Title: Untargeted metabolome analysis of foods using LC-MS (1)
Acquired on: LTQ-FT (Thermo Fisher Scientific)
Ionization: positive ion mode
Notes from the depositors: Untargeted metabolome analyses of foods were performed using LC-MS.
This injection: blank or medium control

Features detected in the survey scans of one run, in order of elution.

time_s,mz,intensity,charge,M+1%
6047,613.801,1.1e4,-,-
6047,690.523,1.1e4,-,-
6047,789.164,7.8e3,-,-
6047,552.423,7.0e3,-,-
6050,540.447,6.8e3,-,-
6052,424.943,6.3e3,-,-
6054,690.527,9.3e3,-,-
6054,789.170,6.7e3,-,-
6057,613.825,1.0e4,-,-
6061,613.837,7.9e3,-,-
6061,336.326,7.2e3,1,29
6063,654.333,7.0e3,-,-
6064,391.284,7.2e3,-,-
6066,690.563,8.7e3,-,-
6070,552.446,7.8e3,-,-
6070,394.606,6.8e3,-,-
6073,280.263,9.2e4,1,13
6073,592.549,3.8e4,1,36
6075,690.540,1.1e4,-,-
6075,613.816,1.0e4,-,-
6081,653.536,1.1e4,-,-
6081,804.491,8.8e3,-,-
6082,613.797,1.1e4,-,-
6084,690.533,9.5e3,-,-
6084,613.805,7.7e3,-,-
6090,613.787,8.5e3,-,-
6090,297.242,7.6e3,-,-
6090,789.153,6.4e3,-,-
6092,686.542,7.6e3,1,37
6094,482.405,6.4e3,-,-
6099,297.242,6.3e3,-,-
6103,336.326,2.0e4,1,21
6105,642.516,6.2e3,-,-
6107,690.550,1.1e4,-,-
6107,613.823,1.1e4,-,-
6109,613.814,7.9e3,-,-
6113,690.517,1.0e4,-,-
6113,613.799,9.6e3,-,-
6113,789.167,8.1e3,-,-
6113,280.264,7.2e3,1,27
6113,552.422,6.7e3,-,-
6115,283.263,6.5e3,-,-
6119,690.496,9.1e3,-,-
6123,327.271,1.0e4,1,26
6125,965.824,7.9e3,-,-
6127,613.806,1.2e4,-,-
6127,690.531,1.2e4,-,-
6127,394.594,7.2e3,-,-
6127,424.947,6.8e3,-,-
6129,639.557,5.2e4,1,34
6131,951.844,1.8e4,1,60
6135,789.178,7.0e3,-,-
6137,643.588,3.5e4,-,-
6137,519.139,2.7e4,1,31
6137,537.150,6.8e3,1,30
6139,554.177,3.9e4,1,6
6139,555.176,1.3e4,1,51
6139,552.432,6.8e3,-,-
6145,644.592,1.4e4,-,-
6148,666.604,4.3e4,1,36
6150,780.192,9.4e3,1,46
6150,794.208,8.4e3,1,43
6150,953.862,6.2e3,1,70
6156,653.573,1.8e4,-,-
6156,690.522,1.1e4,-,-
6156,678.255,8.5e3,1,35
6156,789.165,7.7e3,-,-
6156,267.268,7.6e3,1,23
6156,424.942,6.5e3,-,-
6160,613.767,9.6e3,-,-
6162,613.787,9.0e3,-,-
6163,352.321,1.3e4,1,21
6163,613.779,9.9e3,-,-
6163,789.137,7.1e3,-,-
6169,613.773,9.1e3,-,-
6169,654.576,7.9e3,1,24
6169,552.400,6.8e3,-,-
6171,610.184,1.4e5,1,35
6171,377.229,1.7e4,1,17
6171,690.494,9.9e3,-,-
6175,624.200,5.7e4,1,33
6177,610.167,6.2e3,-,-
6179,690.506,9.5e3,-,-
6181,613.181,1.1e4,1,15
6189,613.800,1.1e4,-,-
6189,690.526,1.0e4,-,-
6189,789.166,7.8e3,-,-
6189,552.422,7.3e3,-,-
6199,613.811,8.3e3,-,-
6199,789.181,6.4e3,-,-
6207,267.268,7.5e3,-,-
6209,690.537,7.7e3,-,-
6217,690.494,7.0e3,-,-
6219,613.776,7.3e3,-,-
6219,656.532,6.2e3,1,34
6223,690.516,1.0e4,-,-
6229,690.526,8.3e3,-,-
6243,690.492,7.8e3,-,-
6243,613.776,7.6e3,-,-
6247,690.501,6.9e3,-,-
